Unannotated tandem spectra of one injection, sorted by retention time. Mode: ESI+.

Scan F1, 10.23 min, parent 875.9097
m/z 263.236(4),573.487(4),574.489(18),575.496(42),576.503(77),577.509(100),578.513(85),579.523(19),580.528(14),599.500(6),600.505(37),601.509(72),602.513(70),603.523(18),604.529(15),840.740(8),858.752(69),873.004(5)

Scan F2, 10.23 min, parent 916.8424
m/z 262.254(7),263.236(8),264.269(10),265.252(8),339.290(7),575.503(20),599.499(65),601.514(76),603.531(40),605.549(100),612.607(19),617.510(6),625.516(6),627.532(9),863.745(6),881.755(24),898.847(10),899.763(15)

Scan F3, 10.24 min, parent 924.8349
m/z 575.500(32),576.505(94),577.510(95),578.521(45),579.523(40),599.501(24),601.515(36),602.521(48),603.525(59),604.536(13),605.539(15),624.505(25),625.511(45),626.521(29),627.530(75),650.521(28),651.525(41),907.765(100)

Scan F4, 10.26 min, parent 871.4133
m/z 264.263(5),264.286(3),573.478(14),575.494(24),577.514(4),577.539(6),584.472(5),599.503(16),601.523(8),624.500(2),837.721(3),855.752(4),866.728(100)

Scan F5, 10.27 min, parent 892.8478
m/z 262.252(9),264.267(10),549.488(3),575.502(1),576.506(1),577.517(16),589.527(1),602.489(1),603.533(1),610.591(1),612.606(18),619.523(1),624.501(2),827.669(2),874.863(2),889.919(2),890.043(2),892.845(100)

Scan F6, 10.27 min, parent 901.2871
m/z 575.500(9),576.505(18),577.507(16),578.521(5),579.522(4),599.500(19),600.503(62),601.509(100),602.520(76),603.525(85),604.537(22),605.536(27),626.517(15),627.524(27),629.543(5),865.753(10),883.759(86),899.782(5)

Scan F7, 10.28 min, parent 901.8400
m/z 575.499(7),576.503(15),577.508(22),578.514(15),599.501(10),600.505(40),601.509(80),602.516(100),603.524(84),604.530(76),605.540(26),606.542(19),626.522(9),627.524(25),628.530(26),866.754(11),883.761(6),884.767(94)

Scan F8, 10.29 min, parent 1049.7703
m/z 116.969(7),195.036(100),854.714(21),855.737(15),891.743(10),903.734(13),905.722(5),906.719(4),915.728(8),915.753(5),915.774(2),936.556(2),1049.766(93)

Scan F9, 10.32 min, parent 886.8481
m/z 263.236(3),563.499(6),573.487(3),575.501(4),587.500(56),589.517(100),591.530(10),599.501(44),601.516(50),603.530(3),613.516(7),615.530(5),627.532(4),851.744(4),869.755(29),883.977(2)

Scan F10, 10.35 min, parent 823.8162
m/z 522.458(2),523.470(31),524.474(53),549.486(52),550.489(100),551.501(15),552.504(29),577.516(20),578.521(50),806.728(3)

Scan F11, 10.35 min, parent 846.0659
m/z 264.268(63),265.270(76),340.357(12),547.483(15),548.483(30),550.484(15),573.491(8),574.490(15),575.495(82),577.538(23),587.594(70),588.587(100),589.598(78),591.516(16),827.687(74),827.733(37),828.727(37)

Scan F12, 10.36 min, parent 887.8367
m/z 563.503(7),564.506(8),576.506(6),587.500(28),588.503(53),589.517(53),590.520(100),591.535(13),592.536(20),599.502(27),600.505(56),601.517(17),602.517(42),614.520(14),616.536(6),852.745(8),869.853(19),870.759(54)

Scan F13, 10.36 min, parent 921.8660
m/z 551.510(46),575.504(71),576.494(69),577.515(52),578.523(38),587.505(100),588.488(43),589.521(86),590.515(76),600.520(92),601.512(77),602.507(77),603.523(29),604.534(92),639.402(30),639.445(30),665.438(35),879.719(47)

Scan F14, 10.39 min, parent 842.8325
m/z 95.093(1),236.236(8),236.264(1),250.251(2),264.270(20),392.388(1),558.559(1),586.585(15),586.614(2),587.492(1),614.622(3),842.832(100)

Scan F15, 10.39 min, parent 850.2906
m/z 239.236(2),549.487(16),550.490(33),551.501(24),552.505(47),575.502(46),576.506(100),577.514(15),578.519(27),604.538(6)

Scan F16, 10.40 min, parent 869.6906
m/z 262.253(21),264.266(58),265.275(24),573.478(3),586.607(27),587.608(27),599.504(3),613.625(49),853.719(100),853.764(4),869.685(20)

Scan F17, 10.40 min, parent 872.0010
m/z 238.248(20),262.246(5),264.266(65),264.275(39),265.266(10),265.273(46),267.272(10),574.494(46),575.501(58),575.525(46),576.504(100),577.512(35),587.599(47),588.607(31),589.607(16),600.509(47),601.514(31),601.531(35)

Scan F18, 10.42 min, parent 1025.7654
m/z 116.967(13),195.036(100),265.249(14),295.241(9),575.487(24),577.519(29),603.527(33),623.493(17),627.568(38),629.555(36),649.518(61),651.533(63),651.555(13),653.548(28),653.571(9),677.547(33),879.739(20),915.763(10)

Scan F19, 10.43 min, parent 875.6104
m/z 263.236(4),264.240(2),265.252(3),313.272(3),339.289(3),574.488(2),575.501(65),576.505(89),577.516(60),578.520(84),601.517(64),602.521(100),603.532(7),604.535(12),840.750(4),857.755(3),858.759(19),873.003(3)

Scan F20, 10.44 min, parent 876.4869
m/z 263.237(3),265.252(3),313.275(2),339.288(3),552.505(2),574.491(3),575.501(50),576.504(92),577.515(54),578.519(87),579.523(13),601.516(47),602.520(100),603.526(18),604.535(14),840.753(3),858.759(15),859.763(5)

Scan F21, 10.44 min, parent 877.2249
m/z 263.236(3),264.240(3),265.251(3),553.505(2),575.500(24),576.505(77),577.510(100),578.520(71),579.523(77),601.517(20),602.521(75),603.524(94),604.534(9),605.538(11),841.755(4),859.763(21)

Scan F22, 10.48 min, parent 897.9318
m/z 247.247(4),251.236(4),264.269(5),265.250(7),313.275(4),563.500(100),565.519(40),575.500(42),576.510(6),577.515(70),589.515(96),591.530(18),599.504(5),601.680(5),603.530(49),617.533(4),617.636(5),880.741(6)

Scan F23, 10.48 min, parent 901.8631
m/z 339.289(5),552.504(4),576.506(6),577.517(18),578.521(30),599.502(17),600.505(34),601.517(60),602.521(100),603.533(49),604.536(82),605.548(6),606.551(12),627.534(18),628.537(39),866.764(10),884.776(50),898.942(5)

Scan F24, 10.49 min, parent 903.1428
m/z 577.515(13),578.522(22),579.524(21),599.502(6),600.506(22),601.514(46),602.521(79),603.526(100),604.537(61),605.540(69),606.553(8),607.556(9),627.534(7),628.537(24),629.541(33),867.769(9),885.780(54),899.935(6)

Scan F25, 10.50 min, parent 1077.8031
m/z 116.969(5),195.036(55),577.522(5),601.529(3),603.531(5),621.465(3),623.500(8),625.508(2),625.529(4),625.560(2),627.529(4),649.508(2),905.754(100),1077.797(50)

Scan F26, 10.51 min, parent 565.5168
m/z 81.072(2),116.970(4),123.116(4),195.037(29),268.947(2),310.996(8),329.012(18),371.053(100),565.514(98)

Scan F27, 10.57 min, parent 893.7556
m/z 59.063(1),577.517(5),578.517(3),599.505(1),600.506(4),604.530(2),623.488(1),625.511(2),626.512(4),699.479(1),828.656(2),858.689(1),858.731(1),882.755(44),893.753(100)

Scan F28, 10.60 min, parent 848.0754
m/z 548.472(52),549.473(35),549.496(16),550.491(100),565.518(65),573.490(13),574.477(26),574.503(53),575.495(53),576.485(20),576.515(7),577.529(33),577.539(20),591.535(27),602.528(61),829.843(24)

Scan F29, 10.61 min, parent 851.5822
m/z 239.237(2),549.487(5),550.488(5),551.502(57),552.505(57),577.517(93),578.521(100),579.539(3),580.536(4),605.545(2),834.752(2)

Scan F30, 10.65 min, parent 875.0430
m/z 263.236(3),265.248(3),549.481(3),573.498(2),575.501(100),576.499(2),577.518(80),591.538(3),592.534(4),601.517(90),603.530(20),604.534(4),618.614(4),857.754(11),871.987(2)

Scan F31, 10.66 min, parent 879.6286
m/z 314.281(2),340.295(2),575.506(6),576.508(21),577.514(32),578.520(69),579.525(100),580.535(72),581.536(19),582.539(8),603.532(14),604.538(33),605.547(60),606.543(34),607.560(4),608.558(4),819.455(5),877.012(4)

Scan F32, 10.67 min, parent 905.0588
m/z 265.252(2),575.501(8),576.505(3),577.512(4),578.522(4),579.524(5),601.518(13),602.521(41),603.528(68),604.537(85),605.541(100),606.552(35),607.556(42),630.552(7),631.559(13),869.785(3),887.796(17),901.941(5)

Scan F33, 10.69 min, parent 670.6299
m/z 122.106(13),135.119(5),148.120(6),163.139(4),176.145(4),206.195(3),215.186(5),244.215(5),245.213(3),259.242(5),260.240(5),369.349(29),370.352(61),371.358(100),371.390(4),372.361(98),372.386(12),373.367(37)

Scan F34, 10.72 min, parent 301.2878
m/z 105.071(9),107.084(9),121.100(6),132.931(3),180.979(41),189.161(27),301.289(100)

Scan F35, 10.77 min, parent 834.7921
m/z 184.074(11),345.202(3),535.505(19),537.523(91),547.472(4),561.516(100),561.556(3),563.490(4),563.532(16),563.545(4),575.502(22),589.555(10),774.580(9),775.542(15),817.744(7),817.775(9),832.072(3),834.784(62)

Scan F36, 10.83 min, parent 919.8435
m/z 59.065(2),265.252(2),576.505(2),577.518(8),578.523(2),579.539(1),592.539(2),603.530(25),604.539(3),605.546(28),607.558(4),619.564(6),620.569(8),631.564(9),632.566(3),645.570(2),646.588(3),919.837(100)

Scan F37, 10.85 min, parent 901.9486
m/z 265.248(7),290.252(3),550.486(8),578.527(9),600.508(11),601.522(47),602.516(100),602.579(7),603.531(29),604.534(55),628.529(12),630.547(5),631.561(5),866.751(4),884.761(28),884.806(4),898.755(6),898.789(40)

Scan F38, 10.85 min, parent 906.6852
m/z 265.254(3),576.510(3),577.518(28),578.519(6),579.529(6),603.531(24),604.536(66),605.543(87),606.552(100),607.558(96),608.565(11),609.573(9),631.566(2),632.568(11),633.578(28),635.586(2),889.807(6),903.956(3)

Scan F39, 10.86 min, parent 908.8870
m/z 59.064(27),60.084(8),577.519(21),578.520(50),579.527(63),604.533(13),605.539(37),606.547(55),607.554(82),608.560(100),609.566(88),610.576(15),611.581(5),633.576(14),634.583(47),635.588(57),891.835(5),906.003(5)

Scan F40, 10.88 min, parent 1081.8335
m/z 116.969(12),195.035(100),603.538(8),646.574(3),755.541(3),866.805(10),986.755(28),991.703(14)

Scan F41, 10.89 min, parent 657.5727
m/z 71.089(3),121.105(5),145.102(10),147.118(2),219.160(5),289.272(42),309.048(14),369.349(15),369.366(6),592.358(12),657.580(100)

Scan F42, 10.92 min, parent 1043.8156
m/z 116.970(6),195.037(100),935.804(41),936.701(2),948.645(3),983.713(4),1043.822(85)

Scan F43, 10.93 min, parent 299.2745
m/z 95.087(4),96.955(7),119.085(8),130.936(29),133.104(21),187.000(20),189.162(20),217.019(68),238.999(82),243.216(28),299.277(100)

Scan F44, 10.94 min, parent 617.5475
m/z 69.075(2),79.058(2),97.102(1),558.152(11),617.549(100)

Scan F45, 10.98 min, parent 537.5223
m/z 71.088(4),83.086(4),282.061(14),537.527(100)

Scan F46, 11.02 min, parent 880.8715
m/z 551.501(8),579.533(100),593.549(5),607.565(62)

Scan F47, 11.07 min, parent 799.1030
m/z 217.018(54),411.046(100),587.049(13),605.073(36),781.081(8),799.112(17)

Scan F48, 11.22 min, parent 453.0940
m/z 217.018(35),259.065(100),453.094(27)

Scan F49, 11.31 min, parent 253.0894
m/z 59.064(40),88.937(3),114.952(3),116.969(78),134.979(6),152.989(3),195.036(100),253.088(7)

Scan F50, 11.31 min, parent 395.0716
m/z 98.942(8),140.986(11),159.002(4),195.033(2),201.044(100),219.051(5),335.053(5),395.068(64)

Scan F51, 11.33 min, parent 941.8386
m/z 856.735(5),881.731(2),881.752(2),941.835(100)

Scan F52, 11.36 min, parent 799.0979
m/z 217.018(58),393.033(3),411.047(100),587.056(8),605.074(32),781.083(3),799.107(14)

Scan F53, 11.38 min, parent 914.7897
m/z 165.091(13),205.124(1),429.371(8),485.425(1),486.428(22),829.725(1),896.747(1),911.914(1),914.794(100)

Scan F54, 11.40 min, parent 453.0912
m/z 217.018(31),259.064(100),453.094(27)

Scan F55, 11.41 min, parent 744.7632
m/z 111.116(10),139.149(6),181.195(6),184.074(36),195.213(6),298.287(36),335.367(6),357.215(6),419.388(11),432.288(6),447.491(48),473.331(15),517.498(16),581.534(12),602.469(10),603.528(28),727.726(100),744.758(87)

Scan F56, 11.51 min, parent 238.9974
m/z 59.059(7),105.035(70),110.025(49),116.968(63),116.975(14),117.971(37),118.974(17),127.052(5),127.087(15),137.036(10),154.083(11),155.044(38),163.076(100),196.040(32),196.046(27),197.037(47),197.097(67),197.137(6)

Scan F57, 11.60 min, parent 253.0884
m/z 59.064(42),88.938(3),114.952(3),116.969(79),134.978(7),152.989(3),195.036(100),253.088(10)

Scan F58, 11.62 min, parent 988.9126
m/z 265.250(1),549.477(2),575.500(8),577.513(1),577.534(1),603.535(12),605.548(1),687.626(11),688.630(1),689.642(14),691.661(13),715.653(6),715.675(4),717.674(1),743.688(2),903.744(3),907.520(1),988.924(100)

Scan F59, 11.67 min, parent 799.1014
m/z 217.017(56),393.037(3),411.046(100),587.058(8),605.074(31),781.077(3),799.104(15)

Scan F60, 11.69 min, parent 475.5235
m/z 57.076(5),69.075(36),71.089(20),83.087(21),97.101(33),111.115(17),125.130(49),139.155(11),195.030(53),195.215(9),237.077(15),237.087(26),238.085(20),239.000(35),259.065(21),281.139(16),337.238(12),475.525(100)

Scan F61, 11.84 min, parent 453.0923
m/z 217.017(32),259.064(100),453.092(26)

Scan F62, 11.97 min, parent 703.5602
m/z 184.073(6),247.129(2),315.191(1),317.212(3),335.222(5),509.302(3),563.444(4),587.490(1),589.460(1),603.478(1),614.469(2),615.473(13),617.474(2),632.471(4),685.555(11),686.561(2),701.313(2),703.563(100)

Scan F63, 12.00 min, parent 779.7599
m/z 193.017(1),209.011(1),221.047(4),222.050(2),237.049(1),305.250(1),461.287(1),462.295(2),473.324(3),474.331(7),720.462(1),726.612(5),732.588(1),743.458(5),744.622(25),761.659(1),762.635(3),779.759(100)

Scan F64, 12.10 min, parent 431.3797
m/z 116.968(27),134.979(4),195.036(74),237.083(100),431.377(4)

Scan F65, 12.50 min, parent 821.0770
m/z 217.017(7),238.999(40),348.869(3),393.035(56),433.026(62),450.975(11),521.457(3),523.472(4),540.885(8),547.469(5),549.486(6),575.509(4),584.947(5),609.045(59),626.995(100),627.051(40),803.066(61),821.075(19)

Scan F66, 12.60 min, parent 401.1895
m/z 59.063(1),105.028(1),133.982(2),195.041(3),207.068(4),207.096(1),217.017(8),239.002(4),269.108(5),280.931(9),289.069(9),314.889(2),316.904(1),340.949(18),340.972(11),341.096(19),342.946(2),401.194(100)

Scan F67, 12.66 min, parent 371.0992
m/z 116.968(52),118.985(2),134.979(6),184.856(5),195.036(100),266.999(3),268.950(11),295.002(3),310.997(16),329.007(30),353.043(7),355.072(3)

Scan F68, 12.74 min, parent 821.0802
m/z 217.018(11),239.000(51),353.044(4),393.035(74),394.040(2),433.026(84),450.978(12),540.888(8),549.486(3),584.949(5),609.046(79),613.038(3),626.995(100),627.052(52),803.067(88)

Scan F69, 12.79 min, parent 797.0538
m/z 340.901(2),427.011(10),500.926(2),560.983(2),603.028(100),797.056(52)

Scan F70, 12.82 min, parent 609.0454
m/z 217.018(18),350.987(2),393.036(100),548.940(3),609.048(18)

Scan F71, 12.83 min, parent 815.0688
m/z 232.984(3),324.908(5),427.012(56),445.021(4),603.029(100),621.038(98),797.057(66),815.069(40)

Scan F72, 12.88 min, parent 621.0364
m/z 146.874(3),232.982(11),324.907(19),427.011(89),445.020(8),560.987(3),603.029(51),621.039(100)

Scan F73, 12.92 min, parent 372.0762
m/z 116.969(74),117.972(27),118.986(3),134.979(7),152.989(3),159.016(2),184.856(10),192.898(2),195.036(92),196.040(100),268.950(8),269.951(13),310.996(8),312.001(21),329.009(13),330.010(43),354.046(12),355.111(2)

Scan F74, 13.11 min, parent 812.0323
m/z 441.985(13),515.901(5),575.947(3),618.003(100),812.033(28)

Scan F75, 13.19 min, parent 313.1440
m/z 84.083(3),91.056(71),118.086(39),119.089(32),121.031(4),149.023(100),187.108(4),205.086(30),212.088(2),217.195(2),234.888(7),234.985(5),271.941(2),294.951(5)

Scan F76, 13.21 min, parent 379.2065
m/z 71.088(31),113.130(3),116.964(33),119.066(10),149.023(100),154.933(32),195.038(72),195.076(13),196.948(4),208.130(18),214.957(18),232.966(14),249.076(10),256.956(7),256.999(10),258.946(15),258.970(10),261.152(10)

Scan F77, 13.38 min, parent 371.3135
m/z 116.969(61),118.985(2),129.055(2),134.979(5),159.015(3),184.857(5),195.036(100),252.954(3),268.950(12),293.003(3),295.001(2),310.997(16),329.008(33),353.044(9)

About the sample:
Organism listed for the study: Homo sapiens/Rattus norvegicus
Method: QTOF positive mode
Dataset: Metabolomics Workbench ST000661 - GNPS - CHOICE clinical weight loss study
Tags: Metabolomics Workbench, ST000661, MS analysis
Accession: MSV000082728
